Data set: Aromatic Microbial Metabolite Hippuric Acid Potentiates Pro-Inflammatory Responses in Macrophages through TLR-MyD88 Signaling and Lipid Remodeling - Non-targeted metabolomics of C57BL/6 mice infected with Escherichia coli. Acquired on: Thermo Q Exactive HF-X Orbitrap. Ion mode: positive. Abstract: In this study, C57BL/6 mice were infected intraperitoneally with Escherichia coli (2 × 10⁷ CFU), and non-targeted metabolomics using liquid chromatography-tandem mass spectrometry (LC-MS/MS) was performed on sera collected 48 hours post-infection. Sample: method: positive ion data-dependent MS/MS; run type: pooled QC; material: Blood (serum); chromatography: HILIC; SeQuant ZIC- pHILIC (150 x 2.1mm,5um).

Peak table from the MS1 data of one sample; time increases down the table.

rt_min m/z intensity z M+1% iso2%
6.54 119.0901 4.8e6 - - -
6.54 218.1141 8.1e5 - - -
6.54 369.0094 4.2e5 - - -
6.54 137.0813 3.6e5 - - -
6.54 387.1769 3.5e5 - - -
6.55 318.1917 5.4e5 - - -
6.55 210.1342 5.1e5 - - -
6.55 100.0509 4.2e5 - - -
6.55 162.1129 3.2e5 - - -
6.57 148.0431 1.6e6 - - -
6.57 182.1029 5.4e5 - - -
6.58 201.0875 5.3e5 - - -
6.58 176.1286 4.9e5 - - -
6.60 212.0897 8.7e5 - - -
6.60 174.1242 3.3e5 - - -
6.61 135.1020 4.1e6 - - -
6.65 224.1134 1.1e6 - - -
6.65 138.0572 6.4e5 - - -
6.65 102.0376 5.8e5 - - -
6.65 698.2158 3.6e5 - - -
6.65 150.0742 3.0e5 - - -
6.66 104.0532 4.7e6 1 4 -
6.66 138.0497 3.0e6 - - -
6.66 102.0553 1.2e6 - - -
6.66 130.0615 8.2e5 - - -
6.68 234.0776 3.5e6 1 9 -
6.68 250.0516 6.8e5 - - -
6.68 316.1761 5.2e5 - - -
6.68 315.1591 4.8e5 - - -
6.69 59.0607 1.5e6 - - -
6.69 155.0692 1.1e6 - - -
6.69 87.0266 5.6e5 - - -
6.69 136.0431 4.9e5 - - -
6.69 172.0407 4.9e5 - - -
6.69 56.0499 4.3e5 - - -
6.69 286.1151 3.5e5 - - -
6.71 151.0621 6.0e6 1 2 -
6.71 151.0583 8.5e5 - - -
6.71 61.0110 3.0e5 - - -
6.72 135.1020 4.1e6 - - -
6.72 109.0637 1.4e6 - - -
6.72 150.0618 8.9e5 - - -
6.72 212.0713 3.1e5 - - -
6.72 244.0798 3.0e5 - - -
6.73 138.0491 3.7e6 - - -
6.73 257.1535 3.5e6 1 11 -
6.73 86.0967 3.5e6 - - -
6.73 158.0684 1.1e6 - - -
6.75 114.0917 4.5e6 - - -
6.75 222.0979 7.6e5 - - -
6.75 144.0660 4.8e5 - - -
6.75 151.0559 4.5e5 - - -
6.75 150.0436 3.2e5 - - -
6.76 139.0506 2.5e6 1 7 -
6.76 201.0529 1.0e6 - - -
6.76 172.1166 1.0e6 - - -
6.76 697.2128 7.3e5 - - -
6.76 194.0228 5.9e5 - - -
6.76 222.1259 5.7e5 - - -
6.77 190.1079 4.9e6 1 9 -
6.77 496.3408 8.6e5 - - -
6.79 86.0967 2.4e6 - - -
6.79 85.1325 1.6e6 - - -
6.79 119.0165 1.0e6 - - -
6.80 139.1233 5.2e6 - - -
6.80 239.1396 3.7e6 - - -
6.80 88.0760 3.2e6 - - -
6.80 154.0570 2.1e6 - - -
6.80 146.0275 9.6e5 - - -
6.80 166.0538 7.2e5 - - -
6.80 173.0926 4.7e5 - - -
6.80 140.1438 4.4e5 - - -
6.80 120.0481 4.0e5 - - -
6.80 152.0413 3.0e5 - - -
6.82 135.1020 3.6e6 - - -
6.82 98.9845 5.0e5 - - -
6.84 204.1348 2.9e6 - - -
6.86 151.0969 3.6e6 - - -
6.86 212.1004 1.3e6 - - -
6.87 141.1139 4.6e6 - - -
6.87 188.1286 1.4e6 1 10 -
6.87 155.0108 1.0e6 - - -
6.87 455.1816 3.9e5 - - -
6.87 232.1186 3.1e5 - - -
6.88 175.0719 5.3e6 1 5 -
6.88 114.0918 3.5e6 - - -
6.88 146.0605 2.4e6 - - -
6.88 158.0453 1.7e6 - - -
6.88 220.1298 1.3e6 1 9 -
6.88 186.0767 7.7e5 - - -
6.88 105.0680 4.8e5 - - -
6.90 261.1451 4.4e6 1 10 -
6.90 58.0655 1.3e6 - - -
6.90 487.1794 6.9e5 1 22 -
6.90 200.0688 4.9e5 - - -
6.90 88.0396 4.5e5 - - -
6.90 283.1271 4.0e5 - - -
6.90 188.0649 3.9e5 - - -
6.90 651.1469 3.4e5 - - -
6.93 173.0814 6.7e5 - - -
6.93 212.1197 3.4e5 - - -
6.94 146.0605 5.4e6 - - -
6.94 114.0918 4.1e6 - - -
6.94 204.0873 1.8e6 - - -
6.94 266.0753 4.9e5 - - -
6.94 497.1347 3.9e5 - - -
6.95 167.1548 5.3e6 - - -
6.95 151.0970 3.6e6 - - -
6.95 184.1814 3.5e5 - - -
6.95 133.0863 3.1e5 - - -
6.95 191.0820 3.0e5 - - -
6.97 204.1349 5.5e6 1 8 -
6.97 88.0760 3.1e6 - - -
6.97 202.1808 1.8e6 - - -
6.97 205.0920 1.2e6 - - -
6.97 114.0666 1.2e6 - - -
6.97 85.1325 1.0e6 - - -
6.97 188.0658 7.2e5 - - -
6.97 120.0812 7.0e5 - - -
6.97 104.0736 6.9e5 - - -
6.97 166.0538 6.1e5 - - -
6.97 304.1761 5.2e5 - - -
6.98 105.0745 5.1e6 - - -
6.98 195.1233 3.0e6 - - -
6.98 175.0871 8.5e5 - - -
6.98 267.1556 6.0e5 - - -
6.98 168.0694 3.9e5 - - -
6.98 123.0682 3.1e5 - - -
6.99 267.0594 1.2e6 1 14 -
6.99 158.0844 7.9e5 - - -
6.99 431.1699 6.2e5 - - -
6.99 126.0554 4.6e5 - - -
6.99 145.0846 4.1e5 - - -
6.99 205.0903 4.1e5 - - -
7.01 209.0562 7.3e5 - - -
7.01 219.0769 5.5e5 - - -
7.01 155.0456 4.6e5 - - -
7.01 158.0606 3.4e5 - - -
7.01 308.1611 3.4e5 - - -
7.01 115.0546 3.4e5 - - -
7.02 139.1234 5.5e6 - - -
7.02 118.0655 4.1e6 1 8 -
7.02 132.0812 3.6e6 1 9 -
7.02 295.1295 3.5e6 1 15 -
7.02 249.0617 2.0e6 - - -
7.02 243.0537 1.3e6 - - -
7.02 117.0576 6.1e5 - - -
7.02 143.0733 5.8e5 - - -
7.02 416.1857 5.6e5 - - -
7.02 189.0683 3.8e5 - - -
7.02 332.1709 3.3e5 - - -
7.03 133.0612 4.9e6 - - -
7.03 409.1879 3.5e6 1 23 -
7.03 130.0656 2.9e6 1 10 -
7.03 245.0775 2.6e6 1 11 -
7.03 157.0765 1.7e6 - - -
7.03 51.2737 1.4e6 - - -
7.03 51.2741 1.1e6 - - -
7.03 206.0952 1.0e6 1 13 -
7.03 183.1497 6.1e5 - - -
7.03 142.0656 5.8e5 - - -
7.03 290.1352 4.3e5 - - -
7.05 144.0813 4.2e6 - - -
7.05 127.0506 3.0e6 - - -
7.05 221.0927 1.2e6 - - -
7.05 212.0902 9.6e5 - - -
7.05 250.1556 9.0e5 1 19 -
7.05 160.0762 8.6e5 - - -
7.05 213.0927 4.4e5 - - -
7.05 126.0553 4.1e5 - - -
7.05 213.1014 3.8e5 - - -
7.06 170.0605 1.6e6 1 15 -
7.06 205.0927 9.5e5 - - -
7.06 250.0650 3.7e5 - - -
7.08 148.0973 4.5e6 - - -
7.08 212.0707 3.9e5 - - -
7.08 218.0930 3.6e5 - - -
7.08 205.0738 3.4e5 - - -
7.09 150.0588 4.7e6 - - -
7.11 214.0997 1.2e6 - - -
7.11 205.1042 8.5e5 - - -
7.12 196.0973 4.1e5 - - -
7.12 280.1510 3.8e5 - - -
7.15 162.0765 5.6e5 - - -
7.15 217.1552 3.5e5 - - -
7.15 208.1815 3.5e5 - - -
7.16 116.0710 1.6e6 - - -
7.16 176.1286 9.1e5 - - -
7.16 334.1866 4.6e5 - - -
7.16 118.0758 3.7e5 - - -
7.18 111.0921 3.0e6 - - -
7.18 174.1606 3.7e5 - - -
7.20 114.0917 4.0e6 - - -
7.22 118.0968 6.1e5 - - -
7.23 111.0920 4.0e6 - - -
7.23 134.0645 3.8e6 - - -
7.23 84.0811 2.0e6 - - -
7.23 53.0231 1.6e6 - - -
7.23 53.0235 1.2e6 - - -
7.23 213.0954 9.1e5 - - -
